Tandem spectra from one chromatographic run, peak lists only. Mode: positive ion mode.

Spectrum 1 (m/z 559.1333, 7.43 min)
**dominant, over 50%** 559.1321
**trace, up to 5%** 173.0774 191.1755 223.0601 223.8580 224.0687 225.0324 225.0632 226.0665 226.9270 247.0179 248.9534 268.0985 279.1723 282.2781 286.9937 299.0811 301.0567 301.2086 302.0583 356.0647 357.0540 360.0299 372.1048 373.1111 376.8916 399.4303 470.9936 482.9121 494.8872 498.9904 517.1985 545.3031 553.8833 556.7894

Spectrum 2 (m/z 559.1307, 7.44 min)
**dominant, over 50%** 559.1337
**trace, up to 5%** 91.0557 168.0584 198.8631 224.0698 225.0490 227.0135 286.1755 287.0175 288.9137 299.0732 301.2123 305.0065 321.1498 324.9954 337.1362 357.0666 373.7849 381.1075 399.0577 440.1951 535.2546 556.0914 557.1737

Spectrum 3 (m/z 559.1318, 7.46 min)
**dominant, over 50%** 559.1297
**minor, 5 to 20%** 298.0368 371.1094 434.9402
**trace, up to 5%** 217.1014 223.0726 225.0980 227.0471 227.0640 287.0089 300.0672 301.2041 356.9977 359.0661 372.1069 375.1109 449.2598 453.9799 490.8170 510.8303 514.8577 536.0073

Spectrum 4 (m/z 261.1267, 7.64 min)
**dominant, over 50%** 80.9455 216.1396
**major, 20 to 50%** 178.9540

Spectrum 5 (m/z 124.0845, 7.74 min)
**dominant, over 50%** 124.0865
**minor, 5 to 20%** 83.0546

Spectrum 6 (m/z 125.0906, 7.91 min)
**dominant, over 50%** 83.0644

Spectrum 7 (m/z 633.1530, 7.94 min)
**dominant, over 50%** 633.1543
**minor, 5 to 20%** 371.1039 373.1088 401.8242 447.1174 460.0360 631.5595
**trace, up to 5%** 223.0657 226.0533 268.0036 298.0879 306.8197 323.1862 330.8613 356.0780 357.0660 374.1317 432.3246 462.9269 464.9968 502.6969 516.2010 530.9803 540.2776 543.2382 590.8983

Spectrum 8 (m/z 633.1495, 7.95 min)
**dominant, over 50%** 633.1519
**minor, 5 to 20%** 360.0272 373.1030
**trace, up to 5%** 218.0945 223.0007 225.0619 227.0495 265.1432 267.0089 274.9818 281.1364 301.0552 302.0462 356.0687 357.0709 358.0537 361.0224 371.0625 371.0958 372.1040 374.0869 381.1614 400.3266 407.2259 430.1035 447.1003 448.1168 477.0009 483.1770 500.9512 547.9298 574.9825 623.6385 627.1716 630.8592 631.3973

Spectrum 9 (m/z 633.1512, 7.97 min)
**dominant, over 50%** 633.1505
**minor, 5 to 20%** 373.0975 447.1189
**trace, up to 5%** 139.0508 167.0553 192.0789 203.0457 217.0969 223.0652 224.0680 225.0441 225.0679 227.0366 286.0096 286.0315 301.0595 304.9308 355.0763 356.0878 357.0524 357.0816 358.0408 365.0181 371.1008 372.1059 375.1003 427.2430 432.9117 458.7085 466.9932 476.6763 483.9436 542.6426 575.7232 587.0304 593.0391

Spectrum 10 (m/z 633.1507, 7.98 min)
**dominant, over 50%** 633.1486
**minor, 5 to 20%** 155.1527 373.1103
**trace, up to 5%** 80.9474 82.9404 162.8945 169.0514 209.0250 223.8901 224.0712 225.0239 226.0382 227.0404 249.9892 252.8749 264.2658 266.9940 283.0378 299.0638 300.0557 315.7847 339.1611 355.0457 356.0732 371.0979 372.0976 373.0568 375.1160 376.1066 391.7763 447.1348 459.1422 499.0418 606.1033 631.4222 631.5383

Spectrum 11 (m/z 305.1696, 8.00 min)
**dominant, over 50%** 80.9466 154.0037 167.9953 303.1459

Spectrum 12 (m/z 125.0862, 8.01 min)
**dominant, over 50%** 125.0844
**minor, 5 to 20%** 84.0449 116.9473

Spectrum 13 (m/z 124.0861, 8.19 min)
**dominant, over 50%** 124.0880
**minor, 5 to 20%** 83.0575

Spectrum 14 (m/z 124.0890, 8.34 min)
**dominant, over 50%** 124.0873
**minor, 5 to 20%** 83.0647
**trace, up to 5%** 102.9496 107.0630

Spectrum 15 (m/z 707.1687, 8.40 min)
**dominant, over 50%** 707.1646
**minor, 5 to 20%** 224.0692 372.1217 373.0948 431.0927 698.9789
**trace, up to 5%** 154.0948 184.0820 223.0767 285.0056 287.0076 303.0284 304.0243 319.0715 320.9771 328.9991 357.0695 363.0211 371.0952 372.4549 450.7469 495.2687 498.9650 564.6384 634.5822 643.9962 644.9980

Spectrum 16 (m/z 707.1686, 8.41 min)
**dominant, over 50%** 707.1695
**minor, 5 to 20%** 373.0987
**trace, up to 5%** 83.0879 205.0726 223.0681 224.0731 266.2146 266.9891 268.9835 269.1423 285.0119 356.0803 360.0124 369.0793 371.0966 374.0991 400.7304 429.7708 433.0700 445.1212 446.1251 447.1089 448.1160 457.7134 468.9663 506.6878 507.0932 511.7140 543.1407 564.8669 625.3531 635.4898 658.7264 690.1973 694.9730 703.3549

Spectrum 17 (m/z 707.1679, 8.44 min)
**dominant, over 50%** 707.1671
**minor, 5 to 20%** 357.0694
**trace, up to 5%** 95.0502 107.9633 151.0516 167.0293 173.0759 178.0636 190.9053 207.0385 217.1030 225.0433 245.0863 276.2131 284.9903 285.0111 290.1479 293.0993 298.8897 299.0769 319.2234 355.0652 360.0338 362.8020 371.1028 371.1382 371.9696 374.1009 401.1392 447.1145 470.8124 624.3942 626.9804 667.0483 669.4706 670.0944

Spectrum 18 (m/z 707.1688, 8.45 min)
**dominant, over 50%** 707.1708
**minor, 5 to 20%** 241.8791 299.0891 544.2646
**trace, up to 5%** 165.0514 206.9192 259.0107 267.0125 284.7929 285.8157 316.9086 342.0117 359.0193 367.1415 371.1202 375.1011 383.7686 430.1136 431.0893 442.3056 442.9272 445.1368 446.1128 447.1279 447.7104 450.2031 468.8636 534.6536 568.9743 584.6247 600.6182 606.5402 622.0153 622.0491 702.5036 705.2697

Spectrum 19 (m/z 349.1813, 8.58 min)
**dominant, over 50%** 349.1861
**minor, 5 to 20%** 257.0057 289.1252 302.8128 347.1734
**trace, up to 5%** 347.3257

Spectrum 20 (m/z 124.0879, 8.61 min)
**dominant, over 50%** 124.0868
**trace, up to 5%** 82.0652 83.0578

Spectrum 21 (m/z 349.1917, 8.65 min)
**dominant, over 50%** 80.9470 165.0878 227.0945 232.1178 309.1817

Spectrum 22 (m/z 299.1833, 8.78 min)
**dominant, over 50%** 299.1828
**minor, 5 to 20%** 97.1004 177.0943 184.8925 209.0802 220.8779 224.0648 239.0837 251.9081 252.8784
**trace, up to 5%** 179.1086 262.1118

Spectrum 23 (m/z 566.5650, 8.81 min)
**dominant, over 50%** 282.2790 310.3126 566.5711
**major, 20 to 50%** 283.2860 311.3137 327.3432
**minor, 5 to 20%** 281.2978 299.3060 300.3099 309.3256 310.2711 328.3462
**trace, up to 5%** 173.0889 175.1365 190.9039 203.0572 233.0186 252.1005 282.1377 284.2825 284.8088 294.1831 299.2405 301.3188 311.2762 331.1421 342.7852 408.7713 414.8761 468.3801 506.3604 523.2485 528.9149 533.4923 548.3005

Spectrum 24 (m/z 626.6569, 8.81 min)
**dominant, over 50%** 623.0344
**major, 20 to 50%** 624.0375
**minor, 5 to 20%** 190.9010 246.9262 247.9380 267.9437 541.0023 625.0482
**trace, up to 5%** 167.9383 185.9513 204.9674 212.9133 225.9376 245.9303 248.9274 265.9395 268.9476 274.9460 285.9510 287.9463 288.9273 312.9447 330.9452 331.9545 351.9589 352.9428 393.9789 413.9717 414.9847 415.9637 456.9937 540.0059 542.0131 559.0089 622.0273 623.1127

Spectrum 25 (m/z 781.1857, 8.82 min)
**dominant, over 50%** 781.1840
**minor, 5 to 20%** 140.0887 153.0603 191.8966 217.1032 275.0334 285.0161 285.8249 300.0623 303.1410 331.8569 351.2209 355.8263 356.0840 357.0855 371.1049 372.1050 412.2094 429.0912 431.0634 450.9422 452.7119 453.7391 546.9802 558.8181 571.6311 586.8337 630.8375 763.8310 764.4609 777.3598
**trace, up to 5%** 226.0507 298.0777 355.0596 481.2037 530.7517

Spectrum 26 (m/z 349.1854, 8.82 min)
**dominant, over 50%** 349.1828
**minor, 5 to 20%** 147.0560 347.1714

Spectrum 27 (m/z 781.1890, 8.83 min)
**dominant, over 50%** 781.1915
**minor, 5 to 20%** 281.0536 284.8187 348.9796 355.0717 356.0683 371.0947 371.1284 373.1031 430.0977 446.1186 620.3467
**trace, up to 5%** 99.0842 111.0819 150.0520 162.9065 164.9119 223.0634 224.0576 237.2229 285.0038 297.0865 299.0395 303.0183 344.9870 346.9380 357.0688 372.1082 420.9979 443.0113 448.1376 454.0027 576.5760 685.5476 740.8366 777.5531

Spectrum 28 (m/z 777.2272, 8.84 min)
**dominant, over 50%** 224.0730 285.0154 290.8071 297.0711 299.1682 359.0307 371.1078 415.1438 429.0906 445.1238 503.1163 521.1301
**major, 20 to 50%** 173.0625 225.0450 226.9090 235.0585 239.1010 240.8788 284.0411 300.0676 307.0022 325.9797 341.0163 355.0633 358.0685 358.8055 375.0780 405.1569 426.9202 431.1049 446.1442 447.1213 448.1211 452.7162 563.7911 600.9230

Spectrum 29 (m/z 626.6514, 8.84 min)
**dominant, over 50%** 623.0315
**major, 20 to 50%** 624.0370
**minor, 5 to 20%** 190.9025 245.9403 247.9328 541.0103 625.0300
**trace, up to 5%** 204.9710 208.9155 226.9791 227.9212 229.9245 246.9256 265.9473 269.9365 287.9433 288.9382 291.9308 310.9564 311.9437 329.9649 331.9638 350.9654 352.9267 373.9631 393.9733 394.9644 413.9758 416.9706 456.0029 456.9962 477.9936 542.0066 558.9767 621.9978 622.0397

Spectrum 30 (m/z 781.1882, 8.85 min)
**dominant, over 50%** 781.1922
**minor, 5 to 20%** 147.0636 190.9026 223.0727 224.0638 225.0468 228.1387 279.1251 281.0524 284.8116 285.1251 299.0732 302.0783 342.7679 355.0616 371.0285 371.0865 372.1043 377.8029 445.1123 446.1159 464.7150 517.2151 519.1407 523.3778 735.9811
**trace, up to 5%** 146.9138 285.0156 350.1619 361.0280 433.0953 442.9673 447.1184 457.7312 562.1378 736.9792

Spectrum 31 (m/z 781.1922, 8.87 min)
**dominant, over 50%** 781.1861
**minor, 5 to 20%** 90.9750 127.1507 129.9856 223.0634 224.0676 226.0412 234.0177 273.9631 284.0352 285.0148 286.0095 287.8113 356.0685 357.1597 359.8700 372.1076 374.7720 432.0851 442.1668 442.8600 446.1288 446.8951 450.7142 450.7466 482.6921 718.4942 720.5284 720.9912 729.1169 772.6812 778.2253
**trace, up to 5%** 286.8250 299.0699 448.9733

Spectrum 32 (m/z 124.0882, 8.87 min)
**dominant, over 50%** 124.0873
**trace, up to 5%** 83.0582 84.0428

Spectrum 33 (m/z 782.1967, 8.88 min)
**dominant, over 50%** 782.1856
**minor, 5 to 20%** 107.9581 184.8880 225.0447 250.0620 272.8668 276.8778 282.8153 284.8159 285.0237 286.8058 288.0076 288.8296 329.0612 331.8548 356.0722 385.1762 407.2813 419.2355 419.9952 428.8909 430.0730 449.7746 449.9962 464.1499 504.1399 553.1207 613.9719 619.4866 636.5974 680.6264 702.9583 707.1588 734.7679 779.6270 780.2608

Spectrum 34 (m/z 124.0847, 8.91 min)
**dominant, over 50%** 124.0865
**trace, up to 5%** 83.0640 106.0631

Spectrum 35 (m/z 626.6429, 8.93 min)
**dominant, over 50%** 623.0333
**major, 20 to 50%** 624.0327
**minor, 5 to 20%** 190.9034 244.9240 247.9317 478.9874 541.0119 622.0142 625.0240
**trace, up to 5%** 90.9757 185.9490 186.9674 212.9167 241.9527 245.9306 269.9382 274.9320 287.9464 288.9206 290.8255 330.9588 349.9625 351.9580 352.9344 353.9635 392.9892 393.9670 394.9691 413.9768 433.9829 435.0073 456.9837 521.9965 559.0154 623.9572 624.0842

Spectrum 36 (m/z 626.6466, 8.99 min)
**dominant, over 50%** 623.0321
**major, 20 to 50%** 624.0345
**minor, 5 to 20%** 190.9042 243.9428 245.9372 274.9329 413.9763 416.9759 541.0099 559.0267 625.0424
**trace, up to 5%** 122.9912 182.9709 186.9729 228.9256 244.9225 247.9340 248.9140 269.9347 285.9535 287.9500 290.9393 329.9335 330.9594 331.9483 351.9679 353.9524 392.9766 394.9691 414.9765 456.9858 477.0055 478.9890 540.0124 622.0192 623.9733

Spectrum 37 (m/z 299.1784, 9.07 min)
**dominant, over 50%** 163.1244 184.8887 231.0950 234.9004 253.0544 253.1867
**major, 20 to 50%** 163.9105 175.0912 283.1811

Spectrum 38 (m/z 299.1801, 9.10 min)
**dominant, over 50%** 299.1796
**minor, 5 to 20%** 90.9767 129.9891 255.1682 256.2752 262.9325 281.0543 281.1484 282.2811 283.1664

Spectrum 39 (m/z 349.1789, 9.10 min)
**dominant, over 50%** 127.1504 177.0837 303.1904 315.1913 347.1808
**major, 20 to 50%** 242.8485 265.8542 304.1457

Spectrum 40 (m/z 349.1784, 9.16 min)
**dominant, over 50%** 349.1823
**minor, 5 to 20%** 196.0903 227.7452 231.0959 232.0754

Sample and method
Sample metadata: a blank or control run
